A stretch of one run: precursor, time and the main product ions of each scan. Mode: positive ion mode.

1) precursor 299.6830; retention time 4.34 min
strong (>30%): 100.1133 114.0899 114.0976 148.1247
medium (5-30%): 79.0611 110.0645 111.0407 112.0777 126.0926 137.0582 141.1153 149.1297 174.9718 182.1554 198.1634 199.1800 213.1988 217.0739 225.1585 227.1733 238.2072 286.0660

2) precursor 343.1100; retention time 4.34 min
strong (>30%): 149.0239 220.9537
medium (5-30%): 89.0605 146.9538 149.0343 176.9604 176.9695 217.9643
weak (<5%): 82.0699 112.1168 133.0863 136.0672 170.1175 172.1579 193.0851 195.1099 204.9849 206.0720 217.9936 238.1852 262.1536 308.0072

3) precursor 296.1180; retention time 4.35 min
strong (>30%): 192.1048 197.0399 237.0008
medium (5-30%): 112.1155 119.0867 125.0581 126.1367 142.0027 161.0582 165.0088 192.9989 193.0207 195.1098 214.0921 216.0706 221.1262 221.1704 236.1597 237.1103 237.2301 278.1973 279.2122

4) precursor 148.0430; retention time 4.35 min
strong (>30%): 104.0524 105.0592 117.0589 121.0657 133.0522 133.0638
medium (5-30%): 61.0143 77.0386 78.0486 89.0436 91.0560 93.0701 104.0461 116.0560 117.0657 118.0590 134.0625
weak (<5%): 78.0542 79.0136 79.0454 89.0372 133.0928

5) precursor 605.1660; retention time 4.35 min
strong (>30%): 246.0493 395.1133 395.1371
medium (5-30%): 177.1193 201.0437 247.0536 248.1688 259.1086 286.8174 301.0653 309.1078 334.1439 359.1539 381.1243 396.1084 425.1122 425.4102 480.6524 587.2675 588.2826 589.3307 596.3491

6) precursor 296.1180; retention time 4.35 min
strong (>30%): 197.0436
medium (5-30%): 112.1118 125.0583 169.0474 192.0947 192.1061 193.0123 193.1026 196.0752 198.0453 213.0545 214.0923 216.0650 220.0938 236.9929 237.0036 279.1988
weak (<5%): 114.0926 165.0179 170.9841 177.1392 279.1157

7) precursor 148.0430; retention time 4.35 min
strong (>30%): 104.0506 105.0586 116.0501 117.0574 121.0652 133.0527
medium (5-30%): 77.0391 78.0464 90.0464 91.0552 93.0697 104.0579 106.0591 120.0926
weak (<5%): 89.0369 89.0424 91.0599 107.0843 120.0531 132.0578 134.0549

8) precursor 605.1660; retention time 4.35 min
strong (>30%): 138.0894 163.1508 203.0474 247.0603 247.0709 268.0942 272.0248 291.0813 323.1235 351.0682 381.1172 395.1112 418.1582 425.1191 438.2425 451.1548 541.0585 544.2728 545.0330 569.2499 588.1379 588.9811

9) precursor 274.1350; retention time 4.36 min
strong (>30%): 83.0846 88.0383 170.1205
medium (5-30%): 84.0910 87.0452 100.1132 105.0314 107.0846 111.0445 116.0326 126.0888 126.0998 147.1268 157.0509 175.1214 192.1446 193.1385 198.1124 200.1497 201.0585 211.1364 244.0708

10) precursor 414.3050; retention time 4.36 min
strong (>30%): 100.1136 114.0927 149.0221 265.2282 378.3123 379.3119 396.3242
medium (5-30%): 166.1205 166.1285 167.0334 213.2016 250.0350 266.2208 266.2387 278.0331 282.2566 283.2403 296.0454 357.0201 357.0347 379.0346 396.3420

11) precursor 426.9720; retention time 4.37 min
strong (>30%): 72.0827 100.1118 110.0674 114.0935 114.0985 149.0271 218.1178 229.0925 235.1423 247.1460 253.1616 314.2831 327.7126 356.2272 357.2363 373.2507 409.2702 409.3496 409.3615
medium (5-30%): 285.1558 392.2198 410.3507

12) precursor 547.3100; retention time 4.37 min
strong (>30%): 89.0603 133.0884 385.9720
medium (5-30%): 90.0614 99.0457 107.0535 134.0928 138.0879 173.0904 177.1109 177.1179 291.1145 390.1826 405.7008 476.2958 529.3260 547.3043
weak (<5%): 87.0436 99.0346 264.0969 354.1246 503.2355

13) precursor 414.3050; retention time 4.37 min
strong (>30%): 100.1114 100.1185 114.0916 166.1235 265.2312 378.3083 396.3276
medium (5-30%): 114.0992 117.1414 149.0270 204.9809 213.1991 250.0410 266.2253 282.2622 283.2426 296.0425 357.0236 378.3216 379.3088 397.3248 397.3372

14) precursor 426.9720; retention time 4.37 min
strong (>30%): 72.0799 100.1172 112.1111 149.0230 195.1204 210.1191 212.0178 218.1160 230.1165 235.1498 247.1451 247.1593 295.2029 333.2166 338.2204 344.2309 355.2364 373.2495 374.2461 389.2347 391.2549 410.3620

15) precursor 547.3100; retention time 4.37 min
strong (>30%): 89.0604 133.0869 385.9704
medium (5-30%): 87.0470 90.0692 134.0860 177.1073 177.1169 247.1267 249.1772 313.9850 341.9821 385.9937 428.1694 442.1619 480.2126 547.3057
weak (<5%): 131.0778 134.0992 319.0970 386.9793 529.2526

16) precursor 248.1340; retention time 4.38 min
strong (>30%): 133.0523 148.0757
medium (5-30%): 117.0589 121.0656 149.0610
weak (<5%): 116.0511 149.0780

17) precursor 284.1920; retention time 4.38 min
strong (>30%): 166.1233 184.1333
medium (5-30%): 93.0714 121.1012 131.0856 138.1277 148.1130 185.1385 204.9805
weak (<5%): 81.0710 84.0443 107.0872 122.0966 123.0830 123.1156 139.1159 149.1024 167.1059 167.1149 167.1285 202.1421 204.9893

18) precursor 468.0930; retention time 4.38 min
strong (>30%): 149.0240 167.0346 204.9823 352.9987 371.0080 385.9710 429.0488
medium (5-30%): 150.0291 177.0163 205.9832 207.0682 242.0044 245.0254 251.9855 263.0254 341.9774 354.0024 386.9780 411.0398 430.0556
weak (<5%): 168.0389 257.1752

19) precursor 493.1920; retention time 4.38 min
strong (>30%): 269.0404
medium (5-30%): 139.0748 149.0256 177.1153 197.0603 207.0633 207.0753 231.0845 265.1263 270.0501 297.1007 353.0154 356.1328 357.0168 359.0214 365.1910 393.0211 396.1447 396.1540 396.1710 397.1525 435.2245

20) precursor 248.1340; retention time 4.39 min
strong (>30%): 133.0504 148.0763
medium (5-30%): 105.0592 117.0556 117.0649 121.0631 121.0705 133.0569 149.0612 149.0847 159.0436
weak (<5%): 77.0448 104.0483 129.0717 131.0857 132.0809 133.0643 141.0982 143.0462 148.1182 157.0708 172.1193

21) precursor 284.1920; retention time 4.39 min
strong (>30%): 166.1230 184.1336
medium (5-30%): 93.0706 121.1017 131.0875 138.1283 148.1129 167.1268 185.1364
weak (<5%): 79.0534 81.0685 81.0736 107.0881 123.1183 138.1369 149.0955 167.1093 202.1512 204.9827

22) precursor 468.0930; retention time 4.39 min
strong (>30%): 149.0230 167.0362 204.9864 353.0038 385.9730
medium (5-30%): 149.0162 149.0315 204.9771 205.9853 207.0713 221.1210 251.9891 315.2007 341.9836 354.0072 355.2508 370.9996 371.0141 386.9782 429.0434 429.0629 430.0583

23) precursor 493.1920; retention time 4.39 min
strong (>30%): 269.0428 359.0159 396.1552
medium (5-30%): 114.0899 149.0228 150.0361 207.0635 211.0009 213.1298 214.1438 270.0426 270.1207 317.1447 338.1220 341.7166 348.2169 348.2328 363.1701 365.3013 378.1376 438.3021 447.1400

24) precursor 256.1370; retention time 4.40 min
strong (>30%): 198.1275 199.1363
medium (5-30%): 184.1091 184.1177 200.1410
weak (<5%): 175.0839 175.0925

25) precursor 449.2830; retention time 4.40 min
strong (>30%): 274.9549 278.0244 302.1148 391.1984 430.7421

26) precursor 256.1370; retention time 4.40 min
strong (>30%): 198.1279 199.1370
medium (5-30%): 157.0936 171.1069 175.0901 184.1145
weak (<5%): 130.0699 185.1151 194.0905 200.1319 200.1412

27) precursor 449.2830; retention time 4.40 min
strong (>30%): 391.1945 405.1796

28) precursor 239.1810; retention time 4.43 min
strong (>30%): 100.1128 112.1124 157.1362
medium (5-30%): 55.0581 70.0640 81.0466 83.0852 113.1125 113.1200 114.9782
weak (<5%): 55.0543 75.0572 75.0615 98.0967 98.1049 105.0733 107.0862 111.0500 133.1082 140.1121 158.0551 160.0901

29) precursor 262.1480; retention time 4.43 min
strong (>30%): 132.0819 188.1427 189.1533
medium (5-30%): 97.0399 126.0690 131.0824 132.0905 134.1023 135.0639 181.1367 188.1559 190.1573 200.1439 202.1543 205.1124 216.1018 244.1659 244.1777 245.1129
weak (<5%): 89.0452 144.0807 175.1141

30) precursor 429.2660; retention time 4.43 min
strong (>30%): 87.0461 215.0557 215.0999 243.1754 255.0881 375.2634 376.2690 393.2780 411.2859
medium (5-30%): 70.0664 157.0583 175.0763 187.0847 200.1137 215.0885 237.0835 281.0583 346.2380 347.2788 357.2596 394.2756 411.3060

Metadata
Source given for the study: cover crops
Preparation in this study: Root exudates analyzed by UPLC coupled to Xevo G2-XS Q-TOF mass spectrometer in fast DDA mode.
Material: root exudate
Study: CoverCrop RootExudates LCMS/MS DDA
Tags: cover crops
